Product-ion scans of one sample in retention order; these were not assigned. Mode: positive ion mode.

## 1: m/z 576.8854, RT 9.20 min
mz | Intensity
----- | -----
133.0876 | 19
177.1141 | 16
178.1142 | 13
221.1361 | 12
254.1449 | 18
341.3403 | 11
421.2362 | 11
473.3037 | 11
510.2691 | 15
525.2862 | 12
537.2471 | 77
538.2522 | 26
539.2601 | 11
551.3048 | 12
565.3915 | 14
565.8951 | 15
566.3988 | 12
569.3116 | 11
573.8965 | 32
574.4104 | 40
574.9080 | 13
576.8876 | 100

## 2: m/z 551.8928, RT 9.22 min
mz | Intensity
----- | -----
121.0657 | 19
133.0875 | 75
166.0894 | 21
177.1128 | 100
221.1375 | 19
232.1273 | 17
239.1496 | 27
283.1746 | 19
297.3190 | 16
336.7534 | 15
341.3408 | 15
406.7427 | 16
417.2392 | 56
465.2581 | 15
469.3809 | 25
525.2896 | 18
540.8944 | 35
541.4071 | 19
543.3789 | 94
543.8809 | 46
549.4170 | 27
551.8922 | 66

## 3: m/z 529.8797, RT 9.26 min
mz | Intensity
----- | -----
133.0863 | 75
177.1124 | 76
183.2170 | 26
188.1085 | 21
199.0925 | 29
213.1743 | 23
221.1376 | 34
263.1522 | 20
314.7498 | 23
377.2124 | 25
384.2314 | 24
395.2310 | 31
402.2434 | 20
422.2336 | 22
481.2471 | 22
504.3048 | 21
518.8798 | 23
521.3680 | 57
521.8613 | 20
522.3738 | 42
525.2846 | 34
529.8779 | 100

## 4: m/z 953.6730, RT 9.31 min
mz | Intensity
----- | -----
133.0863 | 6
177.1120 | 4
178.1110 | 3
673.2927 | 4
948.6425 | 4
948.7275 | 8
949.7162 | 13
950.5610 | 4
950.7256 | 9
953.6740 | 100

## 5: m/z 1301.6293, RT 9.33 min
mz | Intensity
----- | -----
633.3074 | 34
634.3098 | 13
651.3182 | 100
652.3209 | 38
653.3228 | 8

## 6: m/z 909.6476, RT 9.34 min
mz | Intensity
----- | -----
133.0866 | 4
136.0957 | 4
237.2260 | 3
261.1287 | 4
492.3333 | 4
567.2138 | 3
569.2219 | 4
626.2260 | 4
627.2512 | 3
628.2247 | 12
629.2222 | 4
673.2849 | 3
904.6725 | 2
905.5202 | 5
905.6940 | 18
906.5093 | 5
906.7003 | 11
907.5288 | 6
907.7166 | 2
909.6469 | 100

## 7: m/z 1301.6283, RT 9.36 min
mz | Intensity
----- | -----
633.3063 | 13
634.3090 | 6
651.3176 | 100
652.3196 | 36
653.3217 | 7

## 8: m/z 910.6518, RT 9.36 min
mz | Intensity
----- | -----
177.1146 | 13
329.2681 | 14
570.2333 | 11
628.2370 | 14
629.2430 | 25
630.2280 | 7
655.2692 | 17
906.5357 | 7
906.5784 | 15
906.6813 | 14
907.6698 | 9
908.5262 | 9
910.6536 | 100

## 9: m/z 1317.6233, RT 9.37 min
mz | Intensity
----- | -----
573.2891 | 6
580.3035 | 6
633.3038 | 7
634.3113 | 5
649.3044 | 15
650.3073 | 6
651.3169 | 61
652.3193 | 12
667.3126 | 92
668.2437 | 4
668.3153 | 41
669.3181 | 18
673.2972 | 100
674.2991 | 10

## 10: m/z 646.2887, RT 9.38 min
mz | Intensity
----- | -----
147.1154 | 7
459.2167 | 10
473.2350 | 13
485.2284 | 7
503.2489 | 8
513.2315 | 7
515.2411 | 9
527.7590 | 8
531.2421 | 20
549.2487 | 9
550.2683 | 6
559.2310 | 16
562.4683 | 6
563.2935 | 9
573.2842 | 100
591.2648 | 20
601.2770 | 16
608.2769 | 9
609.2674 | 15
619.2897 | 12
633.3073 | 66
634.3095 | 7

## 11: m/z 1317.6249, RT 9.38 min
mz | Intensity
----- | -----
591.2551 | 4
607.2616 | 4
633.3012 | 5
634.2693 | 4
634.3107 | 4
649.2972 | 11
650.2973 | 5
651.3145 | 42
652.3231 | 16
653.3291 | 11
655.8863 | 4
662.4960 | 15
664.4869 | 5
667.3106 | 91
668.2396 | 4
668.3151 | 45
669.3154 | 4
673.1892 | 5
673.2972 | 100
674.3024 | 14

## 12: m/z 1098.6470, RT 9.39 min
mz | Intensity
----- | -----
133.0578 | 7
366.3427 | 8
609.4550 | 7
641.2874 | 4
651.3241 | 5
673.2220 | 7
673.2983 | 100
673.4449 | 4
674.2981 | 67
675.3032 | 15
1096.5509 | 5

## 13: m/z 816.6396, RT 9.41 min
mz | Intensity
----- | -----
117.1016 | 8
133.0853 | 19
161.1154 | 5
177.1147 | 12
178.1098 | 5
184.0736 | 8
281.1486 | 8
366.3321 | 6
415.2508 | 6
448.3358 | 13
449.3426 | 7
474.3533 | 9
634.3206 | 8
651.3184 | 8
652.3334 | 10
673.3046 | 7
799.6076 | 15
812.5126 | 5
814.5746 | 8
816.6404 | 100

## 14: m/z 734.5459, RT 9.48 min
mz | Intensity
----- | -----
221.1565 | 5
238.2495 | 7
256.2659 | 8
257.2148 | 5
265.2628 | 6
274.2691 | 7
282.2749 | 8
292.2212 | 6
329.1675 | 5
398.2692 | 5
512.3898 | 6
520.5078 | 8
538.5148 | 9
539.5244 | 4
556.5303 | 11
557.5219 | 4
714.5701 | 3
730.5898 | 7
731.5447 | 8
732.5612 | 23
734.5467 | 100

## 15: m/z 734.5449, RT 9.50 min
mz | Intensity
----- | -----
159.0816 | 18
172.0993 | 21
196.0997 | 22
229.1163 | 31
233.1429 | 25
256.2607 | 25
259.1731 | 25
297.2390 | 20
311.2527 | 44
488.2370 | 21
534.2450 | 21
538.5170 | 26
539.5294 | 20
544.1953 | 22
556.5237 | 32
557.5283 | 29
583.8221 | 22
615.2938 | 27
655.3106 | 20
714.5490 | 25
732.5244 | 45
734.5437 | 100

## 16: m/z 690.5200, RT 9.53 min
mz | Intensity
----- | -----
100.1092 | 8
199.1483 | 7
256.2697 | 6
307.1788 | 8
335.1632 | 14
508.2732 | 6
535.2797 | 13
539.2845 | 5
576.2918 | 10
592.2808 | 6
686.5695 | 6
688.5802 | 5
690.5196 | 100

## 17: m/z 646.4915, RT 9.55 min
mz | Intensity
----- | -----
459.2150 | 16
473.2361 | 18
476.2482 | 9
486.2036 | 14
499.2091 | 10
503.2425 | 12
504.2288 | 9
505.2307 | 9
515.2372 | 10
531.2366 | 60
532.2383 | 14
549.2471 | 10
550.2586 | 10
559.2347 | 29
563.2977 | 9
573.2812 | 66
577.2386 | 10
601.2761 | 17
609.2715 | 18
633.3070 | 45
644.4792 | 9
646.4922 | 100

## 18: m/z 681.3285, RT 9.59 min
mz | Intensity
----- | -----
448.2653 | 7
477.2346 | 6
479.2461 | 38
480.2467 | 15
493.2562 | 9
501.1841 | 7
531.2413 | 6
547.2325 | 7
551.2626 | 13
552.2734 | 14
553.2733 | 12
565.2755 | 12
566.2606 | 6
579.2971 | 15
580.2958 | 10
589.2829 | 7
593.3150 | 12
594.3167 | 49
595.3226 | 23
621.3052 | 8
663.3141 | 9
681.3260 | 100

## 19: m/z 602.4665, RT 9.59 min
mz | Intensity
----- | -----
104.0628 | 11
197.1003 | 6
199.1765 | 10
200.1361 | 10
226.1180 | 11
228.1235 | 8
236.1080 | 10
248.0455 | 9
282.1579 | 9
331.2193 | 9
406.6749 | 9
517.1801 | 9
517.2435 | 7
520.2368 | 7
531.2197 | 11
585.8113 | 10
599.4941 | 13
600.4040 | 11
600.4582 | 14
602.4683 | 100

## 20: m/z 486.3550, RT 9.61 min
mz | Intensity
----- | -----
374.2240 | 12
486.3546 | 100

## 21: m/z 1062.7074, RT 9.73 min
mz | Intensity
----- | -----
259.0800 | 7
425.3551 | 12
486.3497 | 5
544.3140 | 6
562.3234 | 6
580.3414 | 14
657.2728 | 4
657.3120 | 7
659.3462 | 5
695.3883 | 6
696.3896 | 8
764.4669 | 6
780.4683 | 4
781.4919 | 6
786.4976 | 5
808.3305 | 5
808.4874 | 100
809.3415 | 6
809.4171 | 6
809.4825 | 48
810.4825 | 18
1062.7041 | 51

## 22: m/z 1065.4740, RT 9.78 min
mz | Intensity
----- | -----
463.1396 | 16
492.1454 | 12
531.1377 | 15
547.1652 | 13
548.1755 | 11
562.3260 | 13
575.1566 | 32
577.1606 | 13
681.2198 | 22
683.2205 | 25
709.2160 | 100
710.2205 | 34
711.2109 | 45
737.2098 | 89
738.2188 | 34
739.2076 | 51
740.2213 | 19
808.4794 | 37
809.4900 | 23
1062.7034 | 17
1063.7041 | 16
1065.4752 | 23

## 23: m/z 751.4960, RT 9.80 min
mz | Intensity
----- | -----
127.0446 | 5
149.1296 | 5
311.2573 | 30
312.2623 | 12
313.2670 | 5
474.3147 | 4
495.2907 | 89
496.2946 | 23
497.2893 | 7
529.2587 | 4
749.4206 | 4
751.4928 | 100

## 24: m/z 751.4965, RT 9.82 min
mz | Intensity
----- | -----
219.2087 | 4
237.2176 | 3
311.2576 | 25
312.2596 | 12
313.2625 | 4
495.2925 | 77
496.2956 | 17
751.4974 | 100

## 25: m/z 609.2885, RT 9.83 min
mz | Intensity
----- | -----
501.2288 | 13
508.2473 | 38
508.7494 | 16
509.2544 | 39
510.2565 | 16
535.2681 | 11
537.2460 | 18
544.2537 | 25
544.7590 | 22
545.2639 | 27
552.2714 | 11
558.2707 | 15
558.7712 | 15
565.7825 | 49
566.2909 | 36
566.7820 | 21
567.2943 | 12
569.2779 | 18
570.2898 | 12
579.2850 | 11
579.7755 | 11
609.2895 | 100

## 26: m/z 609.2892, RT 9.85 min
mz | Intensity
----- | -----
508.2444 | 20
508.7475 | 22
509.2538 | 34
510.2571 | 9
522.2606 | 8
537.2507 | 20
537.7487 | 8
544.7621 | 17
545.2600 | 19
545.7661 | 10
551.2662 | 11
552.2766 | 11
558.2708 | 10
558.7618 | 8
565.7848 | 41
566.2853 | 32
566.7851 | 24
567.2898 | 10
569.2747 | 23
570.2781 | 8
579.2928 | 9
609.2882 | 100

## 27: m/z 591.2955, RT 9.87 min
mz | Intensity
----- | -----
213.0750 | 4
476.1618 | 5
476.2212 | 16
477.2440 | 10
487.2083 | 5
489.2244 | 6
490.2478 | 4
493.2614 | 9
503.1959 | 5
503.2428 | 68
504.2464 | 30
505.2480 | 7
521.2531 | 40
522.2583 | 15
533.2485 | 5
534.2219 | 4
549.2437 | 13
550.2529 | 6
563.2160 | 5
563.3005 | 19
564.3016 | 7
591.2956 | 100

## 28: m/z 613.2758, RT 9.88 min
mz | Intensity
----- | -----
165.1242 | 7
482.2201 | 8
483.1723 | 15
498.2015 | 12
499.2119 | 17
509.2462 | 9
523.7307 | 7
537.2659 | 8
538.2567 | 10
552.2709 | 7
554.2189 | 9
557.2053 | 8
571.2277 | 66
572.2327 | 28
573.2264 | 8
577.3629 | 8
609.7499 | 7
609.7924 | 14
610.2974 | 19
610.7919 | 10
611.3126 | 9
613.2779 | 100

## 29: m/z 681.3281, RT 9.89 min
mz | Intensity
----- | -----
465.2272 | 16
466.2288 | 8
473.2296 | 6
479.2451 | 9
480.2506 | 22
503.2404 | 42
504.2479 | 13
521.2515 | 18
531.2363 | 15
532.2468 | 7
563.2986 | 16
565.2423 | 22
566.2458 | 9
573.2850 | 22
574.2890 | 6
575.2944 | 8
593.3087 | 7
607.2894 | 34
608.2956 | 18
661.3397 | 10
679.3463 | 37
681.3270 | 100

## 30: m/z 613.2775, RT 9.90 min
mz | Intensity
----- | -----
105.0686 | 3
148.0783 | 3
221.1295 | 4
271.1019 | 3
273.1485 | 3
359.2192 | 4
483.1774 | 6
498.2018 | 23
499.2073 | 16
509.2297 | 5
510.2202 | 5
510.2511 | 4
513.2344 | 4
531.2786 | 3
538.2739 | 4
553.2094 | 4
556.2054 | 7
571.2305 | 32
572.2338 | 13
573.2402 | 7
609.7881 | 6
613.2758 | 100

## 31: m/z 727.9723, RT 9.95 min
mz | Intensity
----- | -----
135.1137 | 6
149.1318 | 6
233.1154 | 8
276.2704 | 6
311.2571 | 100
312.2251 | 6
312.2604 | 38
313.2572 | 8
342.6748 | 11
401.2803 | 9
444.7041 | 9
506.5073 | 8
526.2870 | 8
548.4931 | 12
549.4410 | 7
550.4645 | 6
567.4574 | 6
711.5825 | 7
724.5252 | 16
725.5334 | 17
727.9720 | 26

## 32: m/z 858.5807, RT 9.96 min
mz | Intensity
----- | -----
136.0367 | 8
189.1622 | 7
210.1486 | 17
234.1490 | 8
250.1379 | 11
260.1240 | 23
268.1455 | 8
278.1327 | 9
363.1860 | 17
364.1958 | 9
392.2012 | 27
395.2514 | 9
441.2972 | 10
477.2933 | 8
487.2788 | 11
505.2874 | 14
519.3413 | 10
588.3989 | 7
632.3862 | 100
633.3887 | 45
634.3907 | 8
858.5866 | 17

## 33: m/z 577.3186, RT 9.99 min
mz | Intensity
----- | -----
435.2537 | 7
447.2175 | 8
461.2329 | 4
506.2301 | 3
507.2754 | 18
508.2783 | 7
535.2717 | 82
536.2739 | 35
537.2751 | 6
577.3189 | 100

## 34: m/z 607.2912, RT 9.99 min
mz | Intensity
----- | -----
457.2220 | 13
475.2357 | 7
491.2072 | 10
492.2106 | 10
494.2486 | 10
494.7535 | 8
501.2325 | 13
503.2429 | 84
504.2463 | 29
505.2479 | 11
508.2439 | 17
508.7515 | 9
509.2542 | 10
510.2515 | 10
521.2521 | 22
522.2557 | 17
537.2444 | 15
544.2700 | 14
551.2622 | 10
565.2456 | 17
566.2531 | 10
607.2897 | 100

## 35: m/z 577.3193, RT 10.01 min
mz | Intensity
----- | -----
433.2012 | 5
434.2446 | 4
435.2528 | 16
436.2558 | 4
447.2176 | 20
448.2198 | 5
461.2324 | 7
462.2373 | 4
506.2299 | 8
507.2331 | 3
507.2752 | 41
508.2775 | 14
517.2589 | 3
534.2610 | 6
535.2711 | 71
536.2739 | 60
537.2756 | 13
549.3207 | 4
577.3180 | 100

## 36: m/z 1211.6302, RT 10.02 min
mz | Intensity
----- | -----
535.2821 | 5
576.3026 | 4
577.3154 | 100
578.3169 | 42
579.3244 | 6
635.2397 | 6
635.3196 | 32
636.3245 | 12
637.3138 | 11
638.3336 | 6

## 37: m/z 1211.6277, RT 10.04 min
mz | Intensity
----- | -----
145.0308 | 5
535.2624 | 5
575.2913 | 6
577.3141 | 100
577.4172 | 4
578.3173 | 41
579.3206 | 23
580.3395 | 5
635.3180 | 76
636.3264 | 29
637.3318 | 13
638.3389 | 5

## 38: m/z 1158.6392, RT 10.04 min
mz | Intensity
----- | -----
577.3152 | 100
578.3189 | 65
579.3212 | 22
580.3232 | 4

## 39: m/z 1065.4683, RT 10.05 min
mz | Intensity
----- | -----
465.1548 | 12
493.1310 | 10
503.1316 | 7
531.1305 | 15
547.1625 | 11
565.1635 | 8
575.1546 | 18
593.1669 | 8
681.2166 | 28
683.2194 | 15
691.1985 | 12
708.2020 | 9
709.2118 | 80
710.2217 | 26
711.2167 | 29
712.2003 | 13
713.1991 | 7
737.2087 | 100
738.2098 | 44
739.2073 | 59
740.2075 | 20
1065.4701 | 33

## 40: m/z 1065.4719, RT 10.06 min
mz | Intensity
----- | -----
491.1331 | 11
493.1315 | 20
519.1288 | 11
531.1298 | 17
547.1606 | 15
549.1610 | 10
565.1625 | 10
575.1567 | 36
576.1635 | 16
592.1523 | 11
681.2189 | 15
683.2206 | 21
691.2100 | 10
709.2144 | 90
710.2224 | 55
711.2133 | 40
712.2153 | 25
737.2103 | 100
738.2136 | 53
739.2062 | 48
740.2150 | 10
1065.4679 | 48

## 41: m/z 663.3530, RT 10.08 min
mz | Intensity
----- | -----
462.2405 | 2
517.2549 | 3
533.2552 | 2
534.2628 | 5
535.2680 | 49
536.2725 | 16
537.2722 | 3
575.2998 | 6
576.3045 | 4
577.3153 | 45
578.3198 | 18
579.3235 | 3
621.3074 | 6
622.3113 | 3
663.3524 | 100

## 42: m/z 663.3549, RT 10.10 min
mz | Intensity
----- | -----
517.2585 | 3
533.2531 | 4
534.2599 | 3
535.2698 | 63
536.2728 | 18
537.2750 | 3
575.3008 | 5
576.3068 | 3
577.3173 | 57
578.3200 | 19
579.3241 | 3
621.3066 | 6
663.3543 | 100

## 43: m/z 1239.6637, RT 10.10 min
mz | Intensity
----- | -----
577.3171 | 100
578.3179 | 39
579.3237 | 10
663.3521 | 69
664.3546 | 40
665.3577 | 7

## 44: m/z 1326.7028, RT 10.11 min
mz | Intensity
----- | -----
663.3549 | 100
664.3576 | 42
665.3629 | 12

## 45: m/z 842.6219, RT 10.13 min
mz | Intensity
----- | -----
166.1020 | 4
362.2297 | 14
363.2283 | 5
406.1952 | 4
407.3900 | 5
457.3033 | 28
458.3119 | 8
475.3106 | 20
476.3182 | 9
529.3714 | 4
533.3201 | 7
534.3268 | 4
560.4025 | 14
561.4014 | 9
570.3760 | 5
588.3269 | 5
588.3964 | 100
589.3961 | 42
590.4028 | 5
591.3964 | 5
842.6276 | 48

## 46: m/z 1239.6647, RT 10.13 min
mz | Intensity
----- | -----
577.3148 | 100
578.2496 | 5
578.3187 | 34
579.3214 | 7
599.2936 | 4
633.3133 | 7
663.3522 | 58
664.3533 | 26
665.3629 | 7

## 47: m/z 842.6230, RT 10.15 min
mz | Intensity
----- | -----
362.2292 | 11
363.2278 | 6
457.3015 | 39
458.3061 | 11
475.3163 | 18
476.3176 | 9
528.3622 | 5
546.3798 | 9
560.4013 | 14
588.3965 | 100
589.3998 | 36
590.4037 | 9
842.6185 | 43

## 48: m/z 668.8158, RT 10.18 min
mz | Intensity
----- | -----
501.2266 | 21
527.7557 | 39
528.2598 | 27
535.2653 | 18
541.2662 | 19
543.7664 | 25
563.7669 | 74
564.2690 | 27
564.7734 | 23
577.2995 | 29
579.3236 | 34
584.7909 | 31
585.2889 | 21
585.7892 | 24
607.7801 | 21
628.2944 | 23
658.3037 | 37
658.8107 | 37
659.8052 | 21
665.3557 | 47
666.3640 | 27
667.3090 | 100

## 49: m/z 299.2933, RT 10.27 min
mz | Intensity
----- | -----
109.1021 | 6
117.0913 | 4
125.0954 | 6
145.1246 | 5
215.2027 | 5
255.2286 | 4
257.2452 | 100
258.2504 | 11
258.2856 | 6
275.2557 | 40
276.2634 | 9

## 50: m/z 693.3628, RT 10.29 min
mz | Intensity
----- | -----
473.2287 | 10
474.2323 | 10
503.2431 | 15
515.2476 | 11
521.2534 | 7
531.2377 | 34
532.2410 | 11
549.2459 | 17
558.2228 | 7
559.2330 | 13
560.2375 | 14
563.3049 | 12
564.3019 | 13
573.2838 | 52
574.2910 | 23
575.2906 | 7
591.2578 | 8
601.2772 | 11
605.3148 | 9
633.3049 | 28
634.3073 | 14
693.3635 | 100

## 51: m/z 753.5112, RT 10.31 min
mz | Intensity
----- | -----
109.1014 | 4
219.2118 | 4
237.2191 | 8
243.0855 | 5
311.2557 | 15
312.2607 | 11
313.2626 | 8
495.2905 | 100
496.2979 | 22
497.2929 | 6
749.5060 | 4
750.5131 | 6
753.5106 | 74

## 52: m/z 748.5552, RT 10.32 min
mz | Intensity
----- | -----
311.2562 | 100
312.2599 | 26
399.2747 | 5
495.2884 | 9
551.4605 | 6

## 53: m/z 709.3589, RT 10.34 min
mz | Intensity
----- | -----
503.2426 | 63
504.2455 | 19
505.2459 | 7
521.2535 | 14
522.2579 | 7
547.2296 | 9
548.2384 | 9
563.3018 | 31
564.3077 | 16
565.2424 | 29
566.2517 | 10
579.2656 | 8
580.3015 | 7
589.2784 | 6
590.2828 | 7
607.2891 | 62
608.2939 | 35
609.2938 | 6
621.2998 | 8
649.2975 | 25
650.3020 | 14
709.3570 | 100

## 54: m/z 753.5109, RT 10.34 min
mz | Intensity
----- | -----
117.0389 | 4
127.0355 | 3
145.0838 | 4
181.0560 | 4
185.0405 | 4
243.0815 | 7
311.2551 | 18
312.2598 | 15
313.2648 | 9
345.2453 | 4
495.2904 | 84
496.2924 | 29
497.3009 | 21
498.3132 | 3
749.5118 | 10
750.5231 | 11
751.5270 | 5
753.5100 | 100

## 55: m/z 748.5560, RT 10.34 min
mz | Intensity
----- | -----
95.0848 | 6
237.2164 | 6
311.2559 | 100
312.2580 | 15
313.2719 | 20
315.2525 | 5
495.2938 | 8
551.4679 | 5
577.3183 | 4

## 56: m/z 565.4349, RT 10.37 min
mz | Intensity
----- | -----
105.0032 | 4
105.0481 | 4
105.0696 | 16
105.1073 | 5
165.0692 | 4
166.0683 | 4
269.1255 | 5
287.1380 | 100
288.1373 | 27
289.1485 | 6
311.2527 | 6
334.1353 | 5
565.4346 | 23

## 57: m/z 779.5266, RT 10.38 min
mz | Intensity
----- | -----
121.0980 | 4
175.1298 | 4
237.2230 | 5
243.0797 | 6
311.2582 | 26
312.2624 | 10
495.2907 | 100
496.2981 | 32
497.2932 | 9
565.2441 | 6
779.5270 | 84

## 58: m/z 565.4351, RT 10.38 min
mz | Intensity
----- | -----
105.0694 | 26
133.1037 | 4
165.0684 | 6
269.1266 | 9
287.1380 | 100
288.1413 | 23
289.1405 | 12
313.2725 | 4
565.4305 | 15

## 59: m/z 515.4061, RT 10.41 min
mz | Intensity
----- | -----
193.0874 | 6
193.1191 | 100
194.1214 | 17
237.1088 | 56
238.1115 | 8
400.3579 | 7
401.3541 | 4
471.4126 | 5
515.4046 | 87

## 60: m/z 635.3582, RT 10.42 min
mz | Intensity
----- | -----
449.2299 | 3
460.2235 | 5
461.2315 | 11
463.2083 | 4
464.2164 | 4
477.2296 | 8
533.2531 | 31
534.2539 | 11
535.2417 | 4
535.2724 | 4
550.2531 | 15
551.2615 | 11
552.2681 | 7
563.2992 | 5
564.3077 | 4
565.3212 | 4
575.3027 | 22
576.3016 | 10
592.3039 | 7
593.3110 | 11
594.3127 | 6
635.3592 | 100

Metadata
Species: Alcyonacea (coral)
Acquired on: maXis 4G
Preparation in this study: Extracts analysed on a maXis 4G Q-TOF mass spectrometer.
Study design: Extracts of coral samples and some cyanobacterial collections were profiled by LC-MS/MS for a GNPS molecular networking survey.
Material: coral extract
Method: maXis 4G, LC-MS/MS
Dataset: SIO coral
Keywords: coral
Repository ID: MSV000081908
